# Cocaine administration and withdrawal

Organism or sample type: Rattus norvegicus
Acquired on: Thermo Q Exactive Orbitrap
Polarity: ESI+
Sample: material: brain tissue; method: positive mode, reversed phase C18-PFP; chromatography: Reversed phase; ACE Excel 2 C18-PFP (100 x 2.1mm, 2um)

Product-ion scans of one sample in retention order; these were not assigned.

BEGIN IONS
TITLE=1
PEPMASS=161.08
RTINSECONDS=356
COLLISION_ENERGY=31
117.00 3
129.00 100
142.04 1
143.11 3
144.16 2
END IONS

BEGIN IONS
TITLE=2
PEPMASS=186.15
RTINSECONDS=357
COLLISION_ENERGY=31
110.13 100
111.19 8
123.12 21
125.16 7
126.16 15
139.18 10
140.16 10
141.14 10
149.14 7
151.04 12
153.10 61
154.17 16
155.13 12
157.15 13
159.20 8
167.07 81
168.08 30
169.03 70
END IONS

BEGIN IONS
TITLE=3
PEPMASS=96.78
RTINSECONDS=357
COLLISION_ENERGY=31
55.05 56
68.13 49
69.16 68
75.15 100
79.27 19
END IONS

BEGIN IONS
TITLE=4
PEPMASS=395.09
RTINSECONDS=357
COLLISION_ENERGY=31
153.08 100
264.16 4
264.93 20
END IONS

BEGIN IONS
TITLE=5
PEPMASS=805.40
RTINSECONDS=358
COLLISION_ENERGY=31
390.28 26
418.40 25
523.12 22
549.80 21
551.02 24
577.07 24
704.53 37
715.90 24
731.80 34
743.43 44
744.57 47
771.67 58
773.44 60
785.72 100
786.85 48
788.25 38
794.65 53
803.54 47
END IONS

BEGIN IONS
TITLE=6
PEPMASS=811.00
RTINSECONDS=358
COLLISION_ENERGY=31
417.28 100
END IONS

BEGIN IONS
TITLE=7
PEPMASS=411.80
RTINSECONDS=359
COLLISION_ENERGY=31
203.80 22
259.41 58
298.75 33
322.87 33
340.79 21
348.94 40
352.99 34
368.53 40
370.12 26
379.54 31
380.84 86
382.64 25
383.61 30
386.99 31
392.93 48
393.72 100
398.73 50
401.59 60
END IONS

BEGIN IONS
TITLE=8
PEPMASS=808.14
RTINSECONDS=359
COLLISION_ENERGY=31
609.07 47
645.25 47
647.23 62
653.32 36
655.23 60
663.11 49
677.19 81
699.38 47
704.69 39
729.02 50
747.31 52
752.92 65
762.89 78
763.62 72
777.65 100
778.46 38
783.66 46
789.68 66
END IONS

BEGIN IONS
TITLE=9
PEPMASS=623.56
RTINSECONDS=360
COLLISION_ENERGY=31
258.18 1
314.19 5
370.22 18
424.45 2
425.76 15
426.36 100
428.03 2
453.26 2
475.07 4
514.94 2
583.23 1
587.22 4
588.15 1
END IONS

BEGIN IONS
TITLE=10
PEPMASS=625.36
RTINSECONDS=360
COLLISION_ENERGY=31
314.29 4
315.11 3
315.94 3
370.45 10
371.30 19
372.29 7
426.59 82
427.38 100
428.32 42
429.57 1
455.23 2
476.34 1
477.17 2
479.23 1
587.16 2
589.19 4
590.31 1
591.19 2
END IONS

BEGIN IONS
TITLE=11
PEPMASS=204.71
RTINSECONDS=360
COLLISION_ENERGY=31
148.86 3
154.15 3
158.05 3
159.10 8
160.10 10
161.04 100
161.90 3
163.09 3
168.27 2
171.85 3
172.96 4
174.15 2
175.99 2
177.03 5
179.03 13
186.07 7
187.05 5
202.91 2
END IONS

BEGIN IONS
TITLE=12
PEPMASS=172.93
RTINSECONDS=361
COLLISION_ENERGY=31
141.06 100
158.90 1
END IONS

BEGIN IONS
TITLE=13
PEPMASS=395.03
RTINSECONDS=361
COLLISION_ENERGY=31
153.03 100
264.20 8
264.88 24
END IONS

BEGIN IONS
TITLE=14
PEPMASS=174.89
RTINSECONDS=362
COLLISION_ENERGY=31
143.07 100
160.87 1
END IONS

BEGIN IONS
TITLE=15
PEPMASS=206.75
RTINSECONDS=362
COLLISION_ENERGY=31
133.18 9
147.23 10
148.99 9
151.20 15
161.01 49
162.00 26
163.06 64
164.94 9
173.99 54
175.07 100
177.00 48
178.09 9
179.11 33
188.31 19
189.07 33
191.12 11
192.86 8
195.09 10
END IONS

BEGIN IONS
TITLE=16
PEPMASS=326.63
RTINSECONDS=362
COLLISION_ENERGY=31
281.08 1
294.78 100
311.94 2
312.59 8
END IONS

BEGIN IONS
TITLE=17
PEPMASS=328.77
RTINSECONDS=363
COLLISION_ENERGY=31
294.90 1
296.74 100
313.98 3
314.59 6
END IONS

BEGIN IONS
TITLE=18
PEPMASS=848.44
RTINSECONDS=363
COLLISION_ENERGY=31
313.36 1
549.48 100
551.40 6
575.53 75
577.47 48
603.52 18
813.43 2
831.59 18
END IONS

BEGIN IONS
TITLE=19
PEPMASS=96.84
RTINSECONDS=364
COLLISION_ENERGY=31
55.25 84
69.05 100
79.13 50
80.12 11
END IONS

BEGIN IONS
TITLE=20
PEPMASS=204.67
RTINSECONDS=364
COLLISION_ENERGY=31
60.00 2
145.16 2
154.03 2
158.25 6
159.11 7
160.02 16
160.96 100
161.97 2
163.17 3
169.11 4
170.06 7
171.98 10
173.11 4
177.03 5
178.45 2
179.08 21
186.08 22
187.07 34
END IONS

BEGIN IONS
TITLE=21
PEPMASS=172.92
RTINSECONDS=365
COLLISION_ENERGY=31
141.09 100
END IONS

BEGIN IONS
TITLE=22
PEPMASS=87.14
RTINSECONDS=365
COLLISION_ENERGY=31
55.06 100
57.04 12
59.16 2
69.10 44
87.10 3
END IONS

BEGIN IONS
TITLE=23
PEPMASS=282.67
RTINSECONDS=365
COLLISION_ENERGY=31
153.16 34
177.11 8
223.08 8
235.98 26
237.10 32
238.12 12
239.08 20
247.05 10
249.94 60
250.99 70
252.98 9
255.08 13
264.07 20
265.06 100
265.99 13
267.02 19
267.94 7
268.97 7
END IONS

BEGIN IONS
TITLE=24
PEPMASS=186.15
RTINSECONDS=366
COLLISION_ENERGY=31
110.10 36
123.09 24
126.15 5
139.15 7
140.18 4
141.08 7
142.01 5
143.09 6
149.09 3
150.46 3
151.20 10
153.11 18
154.03 18
155.10 3
157.05 6
167.07 45
168.22 25
169.00 100
END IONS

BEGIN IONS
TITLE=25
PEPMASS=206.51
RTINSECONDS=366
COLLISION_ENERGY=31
123.07 2
149.19 2
151.13 3
160.04 3
161.07 6
162.03 4
163.08 9
171.05 4
173.97 100
174.97 6
176.36 2
177.11 7
179.10 7
188.14 11
189.01 12
191.12 15
191.98 9
195.06 2
END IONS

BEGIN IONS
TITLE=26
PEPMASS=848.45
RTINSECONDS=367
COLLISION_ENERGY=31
313.39 1
547.53 1
549.49 100
551.56 7
575.47 73
576.85 2
577.55 47
603.50 19
813.66 1
831.45 18
END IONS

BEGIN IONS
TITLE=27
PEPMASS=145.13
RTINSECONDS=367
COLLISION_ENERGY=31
85.08 100
86.11 6
98.21 1
99.10 2
99.97 4
100.94 22
103.12 5
113.11 1
127.01 45
END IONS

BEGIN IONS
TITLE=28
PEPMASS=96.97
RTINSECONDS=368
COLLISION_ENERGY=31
55.25 55
69.09 84
79.04 100
80.18 4
97.20 10
END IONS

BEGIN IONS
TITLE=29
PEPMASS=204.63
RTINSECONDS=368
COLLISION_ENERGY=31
126.19 3
149.10 3
154.13 3
158.14 5
159.04 8
160.01 10
161.06 100
162.11 3
163.00 3
169.12 5
170.13 5
172.01 18
172.96 6
176.09 3
177.07 6
178.98 22
186.06 31
187.05 40
END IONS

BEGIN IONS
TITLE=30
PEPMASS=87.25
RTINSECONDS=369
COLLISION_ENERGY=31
55.10 100
57.16 13
59.16 2
69.09 64
87.15 2
END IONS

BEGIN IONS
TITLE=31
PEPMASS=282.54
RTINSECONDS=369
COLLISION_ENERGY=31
153.14 14
208.73 10
223.14 21
235.95 20
237.01 45
238.15 11
239.02 28
247.23 20
250.01 47
251.07 81
253.05 11
255.04 13
263.13 12
264.36 37
265.14 100
266.07 22
267.86 11
268.84 12
END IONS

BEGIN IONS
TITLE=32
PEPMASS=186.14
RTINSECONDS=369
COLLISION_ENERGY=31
110.11 38
111.13 6
123.18 27
126.15 5
139.16 8
140.16 4
141.11 7
142.09 5
143.03 6
149.21 4
151.08 16
153.08 13
153.99 14
157.13 6
167.08 42
168.36 38
169.07 100
170.10 3
END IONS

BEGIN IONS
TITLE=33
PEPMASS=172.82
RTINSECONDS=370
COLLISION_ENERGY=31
141.07 100
END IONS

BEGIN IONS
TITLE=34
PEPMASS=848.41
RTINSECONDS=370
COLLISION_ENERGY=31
549.48 100
551.47 8
575.45 75
577.45 44
603.50 17
831.50 17
END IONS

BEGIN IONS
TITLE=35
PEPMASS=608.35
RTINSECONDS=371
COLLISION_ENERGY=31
311.30 3
337.34 4
558.84 2
559.55 7
573.52 13
588.61 1
589.45 5
591.11 100
END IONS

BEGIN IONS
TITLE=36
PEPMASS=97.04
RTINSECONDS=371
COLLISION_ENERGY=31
55.21 100
69.15 66
79.15 40
97.11 23
END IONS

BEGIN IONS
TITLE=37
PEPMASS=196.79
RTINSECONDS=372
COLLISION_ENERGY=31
137.16 14
150.17 6
151.16 9
152.18 7
153.08 19
154.06 17
161.12 8
163.99 69
165.10 32
166.02 7
167.07 100
168.06 10
168.97 10
178.13 33
179.04 51
180.02 6
183.00 10
196.97 8
END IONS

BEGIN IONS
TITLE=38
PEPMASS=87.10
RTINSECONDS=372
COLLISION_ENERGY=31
55.10 100
57.13 9
59.14 1
69.16 62
87.23 1
END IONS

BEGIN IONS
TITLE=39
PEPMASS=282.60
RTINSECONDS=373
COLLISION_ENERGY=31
153.01 72
207.15 13
223.06 21
236.01 19
237.03 55
237.98 15
239.01 35
247.27 13
250.03 100
251.01 69
253.01 14
254.14 15
255.08 17
264.17 41
265.15 98
266.14 12
267.50 24
268.66 15
END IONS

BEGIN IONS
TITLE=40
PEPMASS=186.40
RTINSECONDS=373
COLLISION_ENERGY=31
110.20 3
111.18 5
123.09 24
126.08 7
139.03 3
140.13 5
141.14 4
142.04 4
143.01 14
145.04 3
151.04 16
153.03 4
154.08 9
155.10 7
158.98 4
167.08 5
168.28 30
169.03 100
END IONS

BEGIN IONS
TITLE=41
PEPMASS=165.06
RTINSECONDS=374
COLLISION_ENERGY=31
132.18 2
133.13 100
150.89 1
END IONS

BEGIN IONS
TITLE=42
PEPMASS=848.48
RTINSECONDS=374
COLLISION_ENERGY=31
549.44 100
551.47 7
575.45 73
577.46 44
603.47 18
831.50 18
END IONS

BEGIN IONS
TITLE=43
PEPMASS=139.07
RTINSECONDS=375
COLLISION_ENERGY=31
107.02 67
121.09 100
125.00 12
138.98 11
END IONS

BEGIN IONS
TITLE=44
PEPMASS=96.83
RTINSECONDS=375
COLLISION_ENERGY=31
55.14 32
57.01 11
68.26 12
69.13 100
79.12 61
END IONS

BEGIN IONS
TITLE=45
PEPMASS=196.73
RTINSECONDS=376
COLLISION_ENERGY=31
137.16 27
150.16 14
151.16 21
152.12 19
152.99 57
154.16 40
155.08 13
161.10 12
163.94 100
164.95 49
166.12 13
167.08 90
168.16 19
169.11 23
178.06 62
179.10 86
181.56 11
182.88 21
END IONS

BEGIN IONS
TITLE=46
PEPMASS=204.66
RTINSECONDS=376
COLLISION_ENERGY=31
149.20 6
154.17 5
158.10 9
159.03 12
160.05 17
160.99 100
162.01 4
169.09 6
170.05 5
172.01 24
173.07 22
173.99 4
174.98 9
176.00 5
177.07 10
178.94 22
186.10 54
187.08 47
END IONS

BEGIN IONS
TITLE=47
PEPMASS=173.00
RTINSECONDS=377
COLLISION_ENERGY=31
140.11 7
140.95 100
158.74 1
END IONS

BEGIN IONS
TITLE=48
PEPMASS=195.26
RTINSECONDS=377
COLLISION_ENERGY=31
133.14 29
134.14 30
135.17 30
136.13 23
149.09 23
150.06 20
151.10 100
152.17 41
154.11 35
163.02 45
164.00 71
164.97 60
166.03 48
167.10 41
168.09 27
176.04 18
177.03 64
178.05 48
END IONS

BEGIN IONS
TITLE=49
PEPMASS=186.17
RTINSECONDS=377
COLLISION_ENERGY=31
110.08 90
111.14 9
123.19 15
126.09 23
139.12 20
140.19 17
141.07 19
143.10 19
151.08 8
153.20 12
154.08 42
155.08 13
157.05 18
158.06 12
167.06 97
168.08 44
168.99 100
170.07 11
END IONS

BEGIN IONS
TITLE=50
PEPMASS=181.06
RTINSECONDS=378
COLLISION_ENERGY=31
132.15 4
133.11 52
134.15 87
135.12 22
136.13 2
147.93 2
148.97 100
152.05 4
153.06 2
161.01 2
162.03 6
163.09 7
164.15 1
166.77 1
END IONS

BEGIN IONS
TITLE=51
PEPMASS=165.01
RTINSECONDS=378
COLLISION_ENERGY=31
118.01 11
132.02 51
132.99 100
133.96 27
135.06 2
149.91 3
150.91 2
END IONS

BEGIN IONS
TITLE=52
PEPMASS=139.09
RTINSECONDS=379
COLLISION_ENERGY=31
83.14 1
93.07 2
95.08 2
107.02 52
110.08 1
111.08 1
121.08 100
125.10 11
138.96 11
END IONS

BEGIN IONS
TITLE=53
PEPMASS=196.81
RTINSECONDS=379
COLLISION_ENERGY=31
164.07 100
END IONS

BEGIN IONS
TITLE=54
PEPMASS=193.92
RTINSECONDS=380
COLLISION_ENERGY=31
121.06 9
135.13 4
137.12 5
146.96 43
148.21 20
149.00 100
150.05 10
151.02 9
152.08 3
161.19 27
162.04 59
163.14 9
164.99 41
166.14 9
175.06 25
176.12 11
179.07 4
179.98 4
END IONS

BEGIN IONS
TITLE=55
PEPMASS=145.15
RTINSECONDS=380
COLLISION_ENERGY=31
84.27 2
85.11 19
86.20 1
98.31 3
99.16 22
100.96 2
102.01 1
116.12 1
127.02 100
END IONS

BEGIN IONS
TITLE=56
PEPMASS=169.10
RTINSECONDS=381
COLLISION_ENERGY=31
95.24 2
107.09 7
109.24 5
123.13 15
125.15 2
126.10 2
131.95 7
133.05 3
135.03 2
136.15 4
136.97 72
139.18 2
140.10 5
141.09 28
150.28 24
151.12 100
152.07 5
154.85 3
END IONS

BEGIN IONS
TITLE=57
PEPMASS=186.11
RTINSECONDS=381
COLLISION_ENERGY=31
110.12 25
123.16 5
126.11 5
139.16 6
140.11 5
141.05 4
143.08 4
149.06 4
151.11 3
153.84 100
154.95 3
157.05 8
158.07 4
167.05 42
168.25 19
169.06 26
170.02 6
171.88 4
END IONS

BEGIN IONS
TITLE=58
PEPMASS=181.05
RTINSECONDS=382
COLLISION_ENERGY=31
105.02 4
132.33 3
133.17 42
134.13 67
135.11 17
148.98 100
151.11 1
152.08 6
153.11 2
161.00 2
162.06 6
163.08 9
164.05 2
167.01 2
END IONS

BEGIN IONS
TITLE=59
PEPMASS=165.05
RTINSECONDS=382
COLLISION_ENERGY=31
105.12 1
118.01 16
119.08 1
123.22 1
132.00 69
133.00 100
133.96 41
134.98 2
149.93 3
150.88 2
END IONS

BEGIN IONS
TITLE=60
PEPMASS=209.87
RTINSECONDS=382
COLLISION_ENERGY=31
139.10 12
149.20 2
163.02 10
164.05 9
164.99 2
166.03 2
167.05 10
168.09 2
177.26 12
177.92 100
179.18 3
179.96 6
181.02 4
181.99 7
191.08 9
192.02 7
193.19 2
196.00 2
END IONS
